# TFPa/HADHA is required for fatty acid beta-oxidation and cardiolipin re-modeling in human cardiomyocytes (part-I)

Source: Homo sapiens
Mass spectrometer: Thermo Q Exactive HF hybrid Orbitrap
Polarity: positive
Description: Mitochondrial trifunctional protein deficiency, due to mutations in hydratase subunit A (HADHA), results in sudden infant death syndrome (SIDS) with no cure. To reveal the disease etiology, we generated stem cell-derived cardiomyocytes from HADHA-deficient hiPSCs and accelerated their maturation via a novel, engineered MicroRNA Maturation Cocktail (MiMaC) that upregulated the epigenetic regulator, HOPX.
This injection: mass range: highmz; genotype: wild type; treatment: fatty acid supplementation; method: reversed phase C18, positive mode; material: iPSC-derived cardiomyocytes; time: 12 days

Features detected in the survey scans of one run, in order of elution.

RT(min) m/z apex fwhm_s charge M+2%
4.74 1417.8443 6.1e4 4 1 41
4.74 1647.0681 5.7e4 4 - -
4.74 1669.0380 4.4e4 4 1 -
4.74 1705.0406 4.3e4 2 - -
4.74 1299.7899 3.5e4 2 2 -
4.74 1751.9936 3.3e4 3 - -
4.74 1687.0267 3.2e4 1 - -
4.74 1733.0133 3.2e4 3 1 -
4.74 1666.0206 3.0e4 2 - -
4.74 1643.0285 2.8e4 1 - -
4.74 1535.0479 2.7e4 2 - -
4.74 1693.5488 2.6e4 3 2 -
4.74 1784.9610 2.6e4 1 - -
4.74 1794.9723 2.6e4 2 - -
4.74 1652.5606 2.5e4 3 1 -
4.74 1623.0730 2.1e5 5 - -
4.74 1652.1027 2.0e5 3 - -
4.74 1718.0595 1.9e5 3 1 45
4.74 1559.0564 1.6e5 3 - -
4.74 1749.1161 1.5e5 4 - -
4.74 1625.0843 1.4e5 6 - -
4.74 1691.1293 1.3e5 2 1 -
4.74 1671.0738 1.1e5 3 - -
4.74 1439.8263 8.0e4 3 1 47
4.74 1693.0283 5.9e4 3 1 -
4.74 1582.0387 5.3e4 3 1 -
4.74 1604.0681 4.6e4 2 - -
4.74 1596.0407 4.4e4 2 - -
4.74 1631.0723 4.0e4 4 1 85
4.74 1588.1191 3.9e4 2 - -
4.74 1738.0221 3.5e4 3 - -
4.74 1711.0267 3.5e4 2 1 -
4.74 1728.0136 3.4e4 1 1 -
4.74 1681.0356 3.4e4 2 - -
4.74 1311.2838 3.0e4 4 2 -
4.74 1606.0801 2.9e4 1 - -
4.74 1233.2970 2.7e4 2 - -
4.74 1761.0139 2.7e4 2 - -
4.74 1687.0049 2.7e4 1 - -
4.74 1617.0141 2.6e4 2 - -
4.75 1248.7644 4.3e4 4 1 -
4.75 1549.0640 3.2e4 2 - -
4.75 1667.0181 3.3e4 3 - -
4.75 1730.9791 2.6e4 1 - -
4.75 1672.0836 1.7e5 2 - -
4.75 1648.0866 1.7e5 3 - -
4.75 1695.0690 1.4e5 2 - -
4.75 1717.0509 8.6e4 3 - -
4.75 1739.0382 5.9e4 3 - -
4.75 1597.0574 5.8e4 3 1 -
4.75 1613.0890 4.8e4 2 - -
4.75 1572.0478 4.6e4 2 - -
4.75 1693.1319 3.8e4 1 - -
4.75 1606.0651 3.7e4 3 1 -
4.75 1558.0435 3.3e4 2 - -
4.75 1736.0195 3.2e4 3 - -
4.75 1688.0216 3.1e4 2 - -
4.75 1665.0116 2.9e4 1 - -
4.75 1285.7781 2.9e4 2 - -
4.75 1704.0044 2.8e4 1 - -
4.75 1309.7642 2.7e4 2 2 -
4.75 1293.2592 2.6e4 1 - -
4.75 1692.5430 2.5e4 1 - -
4.75 1560.0608 1.5e5 3 1 -
4.75 1795.9643 2.9e4 3 - -
4.75 1727.0054 2.8e4 3 - -
4.75 1306.7559 2.6e4 1 1 -
4.76 1624.0779 2.4e5 5 - -
4.76 1595.0313 4.2e4 2 - -
4.76 1629.0780 3.5e4 3 - -
4.76 1205.7500 3.5e4 3 1 -
4.76 1734.0095 3.4e4 3 - -
4.76 1275.2960 3.1e4 2 - -
4.76 1727.5254 2.6e4 2 - -
4.76 1281.7841 3.0e4 3 1 -
4.76 1820.9704 2.7e4 2 - -
4.77 1591.0703 8.3e4 1 1 -
4.77 1614.0581 6.0e4 1 - -
4.77 1634.0876 3.6e4 4 - -
4.77 1706.0595 2.7e4 2 - -
4.77 1790.0584 1.4e5 1 - -
4.77 1770.0832 1.1e5 1 - -
4.77 1767.0570 8.9e4 1 - -
4.77 1259.8030 7.8e4 5 1 40
4.77 1765.0479 6.4e4 1 - -
4.77 1272.3026 5.4e4 1 - -
4.77 1789.0507 5.1e4 1 - -
4.77 1228.8166 4.2e4 5 - -
4.77 1754.5524 3.3e4 2 - -
4.77 1301.7839 3.2e4 2 2 -
4.77 1682.0784 2.9e4 3 - -
4.77 1312.7776 2.5e4 2 - -
4.78 1663.0745 2.0e5 2 1 58
4.78 1745.0803 1.5e5 3 - -
4.78 1386.3028 1.3e5 2 2 -
4.78 1741.1318 1.1e5 2 - -
4.78 1569.0965 1.0e5 2 1 48
4.78 1721.0745 8.9e4 3 1 -
4.78 1601.0701 8.3e4 6 - -
4.78 1297.3057 7.5e4 2 2 -
4.78 1752.5776 7.5e4 2 - -
4.78 1374.8098 6.8e4 2 2 -
4.78 1360.8047 6.6e4 2 2 -
4.78 1783.0781 6.5e4 1 - -
4.78 1657.0681 6.2e4 3 1 -
4.78 1804.0665 6.0e4 1 2 -
4.78 1853.0242 5.9e4 2 - -
4.78 1781.5672 5.8e4 1 - -
4.78 1349.8096 5.7e4 2 2 -
4.78 1743.0347 5.2e4 1 1 -
4.78 1283.8025 5.2e4 2 2 -
4.78 1757.0598 5.1e4 1 - -
4.78 1849.0181 4.9e4 2 1 -
4.78 1742.5630 4.8e4 2 - -
4.78 1326.7869 4.8e4 1 2 -
4.78 1757.5665 4.7e4 1 - -
4.78 1738.0797 4.3e4 1 - -
4.78 1603.0709 4.1e4 5 - -
4.78 1324.2860 4.0e4 2 2 -
4.78 1661.0950 3.9e4 3 1 -
4.78 1738.5702 3.8e4 2 - -
4.78 1294.2910 3.8e4 1 2 -
4.78 1751.5689 3.7e4 2 - -
4.78 1778.5485 3.4e4 2 - -
4.78 1456.0638 2.8e4 2 - -
4.78 1806.5735 2.6e4 2 2 -
4.79 1818.5896 1.2e5 2 1 -
4.79 1438.0841 1.1e5 3 1 34
4.79 1834.0532 1.0e5 2 1 45
4.79 1827.0555 6.8e4 2 - -
4.79 1372.3012 5.4e4 2 - -
4.79 1638.1164 4.5e4 3 - -
4.79 1462.1455 3.7e4 3 - -
4.79 1524.1316 3.6e4 2 - -
4.79 1812.5578 3.2e4 2 - -
4.79 1829.0557 8.2e4 2 2 -
4.79 1815.5741 6.1e4 2 2 -
4.79 1499.1211 3.5e4 2 - -
4.80 1812.0707 1.6e5 2 1 66
4.80 1793.5898 8.6e4 2 1 -
4.80 1272.7957 5.4e4 3 - -
4.80 1767.1520 2.0e5 2 - -
4.80 1769.1617 1.2e5 1 - -
4.80 1488.0953 9.6e4 2 1 102
4.80 1534.1212 7.1e4 2 - -
4.80 1659.0834 6.6e4 3 1 -
4.80 1688.1059 4.5e4 2 - -
4.80 1461.1231 4.4e4 2 - -
4.80 1522.1104 4.3e4 1 - -
4.80 1774.5794 3.5e4 1 - -
4.82 1511.1476 2.0e5 3 1 -
4.82 1485.1400 1.8e5 4 1 -
4.82 1575.1484 1.2e5 2 - -
4.82 1612.0901 1.1e5 5 - -
4.82 1258.8154 9.9e4 4 - -
4.83 1617.1468 1.6e5 2 - -
4.83 1245.3122 1.1e5 4 - -
4.84 1636.5956 2.0e5 2 2 -
4.85 1655.0850 1.5e5 4 - -
4.85 1998.3739 1.5e5 4 - -
4.86 1638.6006 2.3e5 4 - -
4.86 1650.6006 2.2e5 3 - -
4.86 1510.1292 2.0e5 2 - -
4.86 1494.0652 2.0e5 4 1 88
4.86 1627.6039 1.9e5 4 - -
4.86 1200.3101 1.8e5 4 2 -
4.86 1558.5943 1.6e5 2 - -
4.86 1596.5895 1.5e5 4 - -
4.86 1610.5827 1.4e5 5 2 -
4.87 1583.1052 2.5e5 4 2 -
4.87 1599.6167 2.2e5 3 1 -
4.87 1208.3435 1.9e5 2 2 -
4.87 1952.3736 1.8e5 2 - -
4.87 1612.5972 1.8e5 2 1 103
4.87 1581.0836 1.5e5 3 - -
4.87 1981.8772 1.3e5 7 - -
4.87 1630.0744 1.3e5 2 - -
4.87 1965.8696 9.8e4 2 - -
4.88 1213.8187 2.4e5 4 - -
4.88 1701.1026 1.8e5 3 - -
4.88 1985.8665 1.8e5 3 - -
4.88 1628.0931 1.7e5 4 - -
4.88 1535.0549 1.7e5 2 - -
4.88 1664.0822 1.6e5 5 - -
4.88 1995.8739 1.5e5 2 - -
4.88 1626.6051 1.4e5 2 2 -
4.88 1960.8683 1.4e5 2 - -
4.88 1717.1240 1.1e5 3 - -
4.88 1511.0522 1.0e5 2 - -
4.88 1998.8699 9.6e4 2 - -
4.89 1521.0804 2.5e5 4 - -
4.89 1463.1543 2.1e5 5 - -
4.91 1958.8786 2.4e5 6 1 -
4.91 1586.0927 1.8e5 3 - -
4.91 1525.6100 1.7e5 5 - -
4.91 1937.3739 1.7e5 8 - -
4.91 1979.8803 1.6e5 3 1 -
4.91 1928.8773 1.5e5 4 - -
4.91 1980.3729 1.4e5 3 - -
4.91 1982.3739 1.2e5 3 - -
